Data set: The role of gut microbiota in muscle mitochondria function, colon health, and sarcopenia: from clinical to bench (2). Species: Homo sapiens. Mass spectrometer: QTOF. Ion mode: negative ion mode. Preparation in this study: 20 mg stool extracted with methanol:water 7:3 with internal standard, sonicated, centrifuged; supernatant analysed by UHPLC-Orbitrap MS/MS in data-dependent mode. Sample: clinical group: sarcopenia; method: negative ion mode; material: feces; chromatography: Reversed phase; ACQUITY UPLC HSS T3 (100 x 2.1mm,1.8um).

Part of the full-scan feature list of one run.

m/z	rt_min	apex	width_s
437.289	6.92	4.0e2	3
451.305	6.92	3.9e2	7
268.953	6.92	3.7e2	44
187.134	6.92	5.4e2	4
472.245	6.92	4.9e2	15
172.884	6.92	4.5e2	27
529.322	6.92	4.3e2	8
385.168	6.92	3.9e2	3
479.300	6.93	5.8e2	5
435.283	6.93	3.4e2	2
119.947	6.94	4.9e2	48
193.815	6.94	4.0e2	3
224.826	6.94	3.8e2	6
549.277	6.94	3.3e2	2
368.189	6.94	3.1e2	4
245.895	6.95	9.6e2	32
565.281	6.95	3.1e2	6
243.790	6.95	2.6e2	5
217.850	6.96	3.1e2	4
270.974	6.96	2.6e2	3
465.320	6.97	5.8e2	3
194.956	6.97	3.5e2	12
304.072	6.99	5.7e2	2
175.051	6.99	4.6e2	3
241.793	6.99	4.5e2	44
377.232	6.99	4.2e2	5
267.160	6.99	2.9e2	2
269.248	6.99	2.5e2	7
158.847	6.99	2.4e2	5
225.111	7.00	1.1e3	3
301.097	7.00	7.5e2	3
170.887	7.00	5.5e2	66
393.277	7.01	5.1e2	67
428.217	7.01	4.5e2	12
466.290	7.02	4.5e2	2
325.200	7.02	4.1e2	3
471.297	7.02	4.0e2	2
399.273	7.02	3.2e2	4
463.269	7.02	3.1e2	9
405.263	7.03	1.1e3	3
399.219	7.03	4.8e2	5
145.865	7.03	4.1e2	26
101.002	7.03	2.9e2	5
495.367	7.05	9.0e2	3
319.165	7.05	4.0e2	12
498.287	7.05	3.5e2	3
173.013	7.05	3.2e2	10
100.927	7.06	2.8e2	2
515.302	7.07	7.6e2	16
509.310	7.07	6.6e2	36
313.238	7.07	5.3e2	4
471.323	7.07	4.8e2	14
507.295	7.07	4.4e2	47
269.175	7.07	3.2e2	4
224.826	7.07	3.1e2	8
410.230	7.07	6.1e2	5
387.253	7.07	5.2e2	2
487.272	7.07	4.3e2	2
467.277	7.07	3.2e2	4
554.122	7.07	3.2e2	2
552.125	7.08	4.2e2	2
449.326	7.09	8.4e2	4
512.326	7.09	5.3e2	24
491.299	7.09	5.3e2	31
485.305	7.09	5.2e2	7
407.279	7.09	4.5e2	3
510.312	7.09	2.9e2	13
591.316	7.11	6.9e2	7
537.330	7.12	5.3e2	16
477.319	7.12	3.6e2	5
493.313	7.13	8.1e2	46
423.273	7.13	6.9e2	24
459.298	7.13	6.8e2	4
689.302	7.13	4.5e2	3
705.297	7.13	3.8e2	2
327.217	7.13	3.5e2	3
629.308	7.14	1.1e3	4
680.324	7.14	1.0e3	3
259.181	7.14	7.5e2	3
625.322	7.14	6.0e2	5
691.306	7.14	5.8e2	4
549.342	7.14	5.5e2	4
467.299	7.14	5.2e2	19
643.333	7.14	4.8e2	3
675.321	7.14	4.7e2	3
756.187	7.14	4.7e2	3
449.291	7.14	4.0e2	5
511.362	7.14	3.9e2	12
644.336	7.14	3.6e2	2
694.272	7.14	3.3e2	3
715.294	7.14	3.2e2	2
421.257	7.14	3.2e2	4
615.313	7.14	3.0e2	2
157.863	7.14	2.9e2	4
511.325	7.15	1.3e3	16
673.307	7.15	1.1e3	4
693.315	7.15	1.0e3	3
695.273	7.15	8.5e2	3
696.285	7.15	8.2e2	3
289.155	7.15	6.0e2	2
